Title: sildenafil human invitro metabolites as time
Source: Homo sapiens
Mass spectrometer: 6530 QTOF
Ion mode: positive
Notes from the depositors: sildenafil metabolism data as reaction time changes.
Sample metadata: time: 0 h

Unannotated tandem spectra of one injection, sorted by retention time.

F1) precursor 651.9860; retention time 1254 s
100.0485 / 100
110.0703 / 12
127.0406 / 12
189.9058 / 9
205.9051 / 32
222.9029 / 36
224.7385 / 9
236.8565 / 30
251.8543 / 25
266.0938 / 32
267.1567 / 17
270.1395 / 29
273.8922 / 9
285.8931 / 22
287.0976 / 23
305.1089 / 20
305.1541 / 11
363.1334 / 10
374.1740 / 10
379.1352 / 28
454.8822 / 11
485.1858 / 31

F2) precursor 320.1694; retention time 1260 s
100.0473 / 100
101.0509 / 12
102.0279 / 33
102.0956 / 8
107.8466 / 11
125.0544 / 30
128.9163 / 6
137.0957 / 20
152.8990 / 17
153.8649 / 7
185.0457 / 10
216.0377 / 25
260.1582 / 6
264.0971 / 7
282.7228 / 6
283.7633 / 5
287.9833 / 10

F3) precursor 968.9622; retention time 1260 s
117.0018 / 7
169.0102 / 5
284.8797 / 6
335.0110 / 100
336.0187 / 23
358.0367 / 4
361.1847 / 5
471.1599 / 6
503.1964 / 6
531.8055 / 6
550.1832 / 4
563.8867 / 6
579.1653 / 7
583.7917 / 13
599.7834 / 14
639.2430 / 18
649.8862 / 3
759.8440 / 4
764.3745 / 9
817.4365 / 3
831.7560 / 9
896.3927 / 4

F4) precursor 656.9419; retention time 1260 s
103.0830 / 2
117.0576 / 8
118.0854 / 12
120.8892 / 4
185.1135 / 5
188.9210 / 10
205.0106 / 4
205.0549 / 17
217.7928 / 100
217.9671 / 16
218.0915 / 4
218.1728 / 3
218.2012 / 3
231.8678 / 10
276.8780 / 14
278.8724 / 6
318.8018 / 2
330.6564 / 2
347.9281 / 3
394.1126 / 5
417.8530 / 5
458.8447 / 10

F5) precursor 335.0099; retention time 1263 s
118.0634 / 46
128.0518 / 100
128.1178 / 7
134.8889 / 10
135.0918 / 8
152.9018 / 35
176.2160 / 7
178.0888 / 8
180.1098 / 9
184.8906 / 14
192.0872 / 8
214.8619 / 34
214.9133 / 9
220.1741 / 15
258.8584 / 11
262.0081 / 7
320.1444 / 9
329.3565 / 7

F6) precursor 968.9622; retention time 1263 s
312.1111 / 7
312.1526 / 5
330.1272 / 10
332.3147 / 5
334.2681 / 5
335.0060 / 100
336.0103 / 23
357.3598 / 5
461.8391 / 15
515.1890 / 5
533.0356 / 6
533.8315 / 9
556.2781 / 7
626.3399 / 11
649.1922 / 10
651.2503 / 17
651.3440 / 5
741.3073 / 8
794.7424 / 4
815.9952 / 10
846.0531 / 6
936.4543 / 7

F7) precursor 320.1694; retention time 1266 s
100.0457 / 100
101.0468 / 8
113.9024 / 7
125.0622 / 20
126.9197 / 10
135.8636 / 21
135.9306 / 3
142.0583 / 8
142.0943 / 3
160.9239 / 4
168.0966 / 5
217.0390 / 12
224.1071 / 9
245.0833 / 5
264.1326 / 15
271.1676 / 4
277.9067 / 4
291.1882 / 4
294.3033 / 4
302.7644 / 3

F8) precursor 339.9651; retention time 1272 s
105.9404 / 9
109.0306 / 6
119.0849 / 16
123.0875 / 11
124.9781 / 6
136.0369 / 10
140.9143 / 13
172.8563 / 64
196.1259 / 15
202.9040 / 20
213.0524 / 8
215.0813 / 6
220.9142 / 100
220.9982 / 5
225.0504 / 6
240.0062 / 7
297.0443 / 6
304.9847 / 7
312.3265 / 5
324.8579 / 6

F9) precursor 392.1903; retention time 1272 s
100.0467 / 100
101.0477 / 12
105.1155 / 3
121.0238 / 10
143.0764 / 32
170.2119 / 3
183.1142 / 21
187.0986 / 7
187.1469 / 3
207.0479 / 6
214.1247 / 5
220.0105 / 6
232.8741 / 6
233.2217 / 4
273.8330 / 5
274.8382 / 8
288.8409 / 9
288.8972 / 3
307.9809 / 3
350.6866 / 5
376.2654 / 7
389.9458 / 3

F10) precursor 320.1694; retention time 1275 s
100.0469 / 100
100.1161 / 6
101.0469 / 20
101.8614 / 10
107.0399 / 15
121.0629 / 6
130.8881 / 11
131.0603 / 5
142.0744 / 14
153.0508 / 26
153.0874 / 11
153.9203 / 4
156.0591 / 17
184.9097 / 4
185.0140 / 4
194.0995 / 25
202.9126 / 10
219.0537 / 4
224.0596 / 4
244.8596 / 32
244.9011 / 7
253.2506 / 4

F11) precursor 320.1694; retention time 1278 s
100.0451 / 100
100.0965 / 12
100.9212 / 30
101.0569 / 13
109.0264 / 11
125.0559 / 15
137.0928 / 18
161.0709 / 17
172.0607 / 8
173.0663 / 26
173.9131 / 13
184.9011 / 24
188.9277 / 21
202.9066 / 45
203.2484 / 6
220.9068 / 13
222.0966 / 6
232.8603 / 29
235.1005 / 30
241.0826 / 15
243.8841 / 6
262.8487 / 6

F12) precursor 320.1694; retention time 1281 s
100.0455 / 100
101.0475 / 36
113.0686 / 6
121.0629 / 4
122.0566 / 17
125.0599 / 29
129.0708 / 16
131.0545 / 17
133.8817 / 6
137.0977 / 9
140.9536 / 21
145.1082 / 5
150.8929 / 23
172.9499 / 9
173.8624 / 14
173.9081 / 5
184.8948 / 4
202.9083 / 17
215.8561 / 4
216.8584 / 4
275.1994 / 20
301.7890 / 4
